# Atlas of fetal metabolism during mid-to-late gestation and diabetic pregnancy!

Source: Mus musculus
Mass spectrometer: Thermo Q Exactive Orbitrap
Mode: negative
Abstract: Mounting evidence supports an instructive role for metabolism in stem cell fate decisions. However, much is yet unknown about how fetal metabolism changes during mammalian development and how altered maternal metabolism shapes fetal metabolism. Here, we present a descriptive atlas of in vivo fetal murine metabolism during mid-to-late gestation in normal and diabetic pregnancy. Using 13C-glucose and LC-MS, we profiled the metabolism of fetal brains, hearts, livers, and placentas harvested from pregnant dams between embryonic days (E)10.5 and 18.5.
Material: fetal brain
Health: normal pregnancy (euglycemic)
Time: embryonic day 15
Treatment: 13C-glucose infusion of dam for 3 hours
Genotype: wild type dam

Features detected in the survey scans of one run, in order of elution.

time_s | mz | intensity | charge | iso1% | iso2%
726 | 267.0362 | 3.1e4 | - | - | -
726 | 397.1671 | 2.9e4 | - | - | -
726 | 182.9301 | 2.8e4 | - | - | -
726 | 118.9255 | 2.8e4 | - | - | -
726 | 238.1079 | 2.7e4 | - | - | -
726 | 281.0302 | 2.7e4 | - | - | -
726 | 427.1272 | 2.5e4 | - | - | -
726 | 212.0881 | 2.5e4 | - | - | -
726 | 145.0892 | 2.5e4 | - | - | -
726 | 345.0593 | 2.5e4 | - | - | -
726 | 145.1211 | 2.3e4 | - | - | -
726 | 245.0540 | 2.2e4 | - | - | -
726 | 476.1440 | 2.2e4 | - | - | -
726 | 159.0652 | 2.1e4 | - | - | -
726 | 94.9546 | 2.0e4 | - | - | -
726 | 201.0327 | 1.9e4 | - | - | -
726 | 205.0856 | 1.9e4 | - | - | -
726 | 301.0648 | 1.8e4 | - | - | -
726 | 340.1834 | 1.8e4 | - | - | -
726 | 201.0870 | 1.5e4 | - | - | -
726 | 174.9610 | 1.3e4 | - | - | -
726 | 374.1336 | 1.3e4 | - | - | -
726 | 116.8938 | 1.2e4 | - | - | -
730 | 195.9049 | 1.9e5 | - | - | -
730 | 196.9023 | 5.1e4 | - | - | -
730 | 223.0872 | 5.0e4 | - | - | -
730 | 336.8978 | 3.0e4 | - | - | -
730 | 350.8599 | 2.1e4 | - | - | -
730 | 143.9143 | 1.7e4 | - | - | -
730 | 407.9010 | 1.4e4 | - | - | -
733 | 440.0204 | 1.5e5 | - | - | -
733 | 320.2190 | 9.9e4 | - | - | -
733 | 462.0034 | 7.7e4 | - | - | -
733 | 488.1361 | 7.5e4 | - | - | -
733 | 504.1138 | 5.3e4 | - | - | -
733 | 510.1329 | 5.2e4 | - | - | -
733 | 526.0949 | 4.8e4 | - | - | -
733 | 510.1173 | 3.3e4 | 1 | 46 | -
733 | 226.1078 | 1.4e4 | - | - | -
733 | 173.0443 | 1.4e4 | - | - | -
733 | 88.0027 | 1.3e4 | - | - | -
733 | 316.8894 | 1.3e4 | - | - | -
736 | 182.9345 | 1.1e5 | - | - | -
736 | 358.0178 | 1.1e5 | 1 | 13 | -
736 | 301.9912 | 6.1e4 | - | - | -
736 | 301.9121 | 6.0e4 | - | - | -
736 | 707.0767 | 5.9e4 | - | - | -
736 | 490.1244 | 5.5e4 | - | - | -
736 | 723.0433 | 4.5e4 | - | - | -
736 | 553.1316 | 3.9e4 | - | - | -
736 | 461.9882 | 3.0e4 | - | - | -
736 | 783.0667 | 2.4e4 | - | - | -
736 | 302.1241 | 2.1e4 | - | - | -
736 | 455.9844 | 1.9e4 | - | - | -
736 | 209.0085 | 1.9e4 | - | - | -
736 | 184.9535 | 1.9e4 | - | - | -
736 | 91.2425 | 1.5e4 | - | - | -
736 | 85.0111 | 1.3e4 | - | - | -
739 | 172.0604 | 1.6e5 | - | - | -
739 | 679.0801 | 1.5e5 | 1 | 27 | -
739 | 80.0156 | 1.4e5 | - | - | -
739 | 324.0752 | 1.3e5 | - | - | -
739 | 182.9372 | 1.2e5 | - | - | -
739 | 284.0406 | 1.1e5 | - | - | -
739 | 182.9879 | 9.6e4 | - | - | -
739 | 531.1491 | 9.4e4 | 1 | 24 | -
739 | 173.0080 | 7.6e4 | - | - | -
739 | 761.0902 | 5.3e4 | - | - | -
739 | 417.9922 | 5.3e4 | - | - | -
739 | 73.6804 | 4.7e4 | - | - | -
739 | 852.2183 | 4.2e4 | - | - | -
739 | 184.9328 | 4.1e4 | - | - | -
739 | 501.0159 | 3.9e4 | - | - | -
739 | 129.0277 | 3.8e4 | - | - | -
739 | 213.0632 | 3.6e4 | - | - | -
739 | 687.0716 | 3.1e4 | - | - | -
739 | 75.5129 | 2.5e4 | - | - | -
739 | 326.0818 | 2.4e4 | - | - | -
739 | 107.5206 | 2.3e4 | - | - | -
739 | 360.0422 | 2.1e4 | - | - | -
739 | 246.9611 | 1.9e4 | - | - | -
739 | 122.0316 | 1.8e4 | - | - | -
739 | 182.9424 | 1.7e4 | - | - | -
739 | 182.9816 | 1.6e4 | - | - | -
739 | 73.6794 | 1.5e4 | - | - | -
742 | 984.1810 | 2.1e5 | 1 | 39 | 12
742 | 685.0961 | 1.9e5 | 1 | 23 | -
742 | 71.2379 | 1.7e5 | - | - | -
742 | 137.5313 | 1.6e5 | - | - | -
742 | 320.0363 | 1.4e5 | - | - | -
742 | 358.0085 | 1.2e5 | - | - | -
742 | 183.0278 | 1.1e5 | - | - | -
742 | 196.0604 | 1.0e5 | - | - | -
742 | 380.0283 | 1.0e5 | - | - | -
742 | 302.1885 | 8.6e4 | - | - | -
742 | 423.0387 | 8.3e4 | - | - | -
742 | 398.0383 | 8.2e4 | - | - | -
742 | 182.9547 | 8.1e4 | - | - | -
742 | 701.0619 | 8.1e4 | 1 | 32 | -
742 | 665.0902 | 7.6e4 | - | - | -
742 | 319.9855 | 7.5e4 | - | - | -
742 | 302.0333 | 7.1e4 | - | - | -
742 | 320.0925 | 6.2e4 | - | - | -
742 | 150.5209 | 5.9e4 | - | - | -
742 | 325.0788 | 5.2e4 | - | - | -
742 | 71.2367 | 4.8e4 | - | - | -
742 | 362.0303 | 4.7e4 | - | - | -
742 | 362.0179 | 4.1e4 | - | - | -
742 | 346.0580 | 3.8e4 | - | - | -
742 | 185.0271 | 3.6e4 | - | - | -
742 | 159.5793 | 3.6e4 | - | - | -
742 | 306.0643 | 2.7e4 | - | - | -
742 | 184.9514 | 2.7e4 | - | - | -
742 | 86.0230 | 2.7e4 | - | - | -
742 | 172.0240 | 2.4e4 | - | - | -
742 | 328.0469 | 2.4e4 | - | - | -
742 | 152.0341 | 2.3e4 | - | - | -
742 | 478.0049 | 2.2e4 | - | - | -
742 | 579.9890 | 1.9e4 | - | - | -
742 | 441.0237 | 1.9e4 | - | - | -
742 | 126.0547 | 1.8e4 | - | - | -
742 | 103.0136 | 1.8e4 | - | - | -
742 | 221.1815 | 1.4e4 | - | - | -
742 | 185.1172 | 1.2e4 | - | - | -
746 | 502.0122 | 1.6e5 | 1 | 21 | -
746 | 342.0316 | 1.4e5 | 1 | 21 | 20
746 | 440.0074 | 6.9e4 | - | - | -
746 | 535.9949 | 3.2e4 | - | - | -
746 | 521.5475 | 2.1e4 | - | - | -
746 | 158.1256 | 1.8e4 | - | - | -
746 | 230.9856 | 1.8e4 | - | - | -
746 | 170.0812 | 1.7e4 | - | - | -
746 | 354.0225 | 1.6e4 | - | - | -
746 | 126.0296 | 1.2e4 | - | - | -
749 | 815.2426 | 7.3e4 | 1 | 34 | -
749 | 364.0132 | 5.4e4 | 1 | 37 | -
749 | 837.2239 | 4.8e4 | - | - | -
749 | 386.0075 | 4.5e4 | - | - | -
749 | 380.0004 | 3.3e4 | - | - | -
749 | 365.0280 | 3.1e4 | - | - | -
749 | 446.0173 | 2.0e4 | - | - | -
749 | 182.9462 | 1.9e4 | - | - | -
749 | 557.9762 | 1.7e4 | - | - | -
749 | 156.1018 | 1.4e4 | - | - | -
752 | 494.1730 | 2.2e5 | 1 | 22 | -
752 | 516.1560 | 1.4e5 | 1 | 20 | -
752 | 182.9912 | 1.1e5 | - | - | -
752 | 182.8967 | 9.5e4 | - | - | -
752 | 668.2845 | 4.7e4 | - | - | -
752 | 379.9893 | 3.8e4 | - | - | -
752 | 184.9884 | 3.8e4 | - | - | -
752 | 592.1501 | 3.2e4 | - | - | -
752 | 184.9347 | 2.5e4 | - | - | -
752 | 532.1199 | 2.3e4 | - | - | -
752 | 614.1331 | 2.3e4 | - | - | -
752 | 523.9928 | 1.8e4 | - | - | -
752 | 385.9949 | 1.8e4 | - | - | -
752 | 518.1312 | 1.6e4 | - | - | -
752 | 114.9567 | 1.6e4 | - | - | -
752 | 249.1491 | 1.5e4 | - | - | -
756 | 538.1386 | 5.9e4 | - | - | -
756 | 690.2672 | 4.1e4 | - | - | -
756 | 336.8979 | 3.6e4 | - | - | -
756 | 173.1279 | 3.2e4 | - | - | -
756 | 173.0803 | 3.2e4 | - | - | -
756 | 184.8945 | 3.2e4 | - | - | -
756 | 156.0766 | 2.7e4 | - | - | -
756 | 560.1210 | 2.0e4 | - | - | -
756 | 341.1908 | 1.6e4 | - | - | -
759 | 369.1971 | 1.2e5 | 1 | 14 | -
759 | 195.9049 | 1.1e5 | 1 | 9 | -
759 | 272.8829 | 1.1e5 | - | - | -
759 | 347.2154 | 9.4e4 | 1 | 18 | -
759 | 182.9878 | 7.9e4 | - | - | -
759 | 384.1918 | 6.1e4 | - | - | -
759 | 174.1008 | 5.3e4 | - | - | -
759 | 192.9106 | 3.7e4 | - | - | -
759 | 211.0593 | 3.5e4 | - | - | -
759 | 319.0629 | 3.4e4 | - | - | -
759 | 521.3266 | 2.0e4 | - | - | -
759 | 175.0237 | 1.8e4 | - | - | -
759 | 445.1921 | 1.6e4 | - | - | -
759 | 350.8598 | 1.5e4 | - | - | -
762 | 235.0782 | 9.9e4 | - | - | -
762 | 229.0612 | 7.8e4 | - | - | -
762 | 293.0629 | 7.6e4 | - | - | -
762 | 271.0810 | 7.5e4 | - | - | -
762 | 279.0683 | 6.0e4 | - | - | -
762 | 213.0834 | 5.5e4 | - | - | -
762 | 257.0863 | 5.4e4 | - | - | -
762 | 178.0587 | 5.4e4 | - | - | -
762 | 295.0330 | 4.2e4 | - | - | -
762 | 253.0762 | 4.0e4 | - | - | -
762 | 315.0444 | 3.5e4 | - | - | -
762 | 391.1792 | 3.4e4 | - | - | -
762 | 362.1474 | 2.9e4 | - | - | -
762 | 196.9024 | 2.8e4 | - | - | -
762 | 273.8828 | 2.3e4 | - | - | -
762 | 290.8934 | 2.0e4 | - | - | -
762 | 319.0482 | 1.7e4 | - | - | -
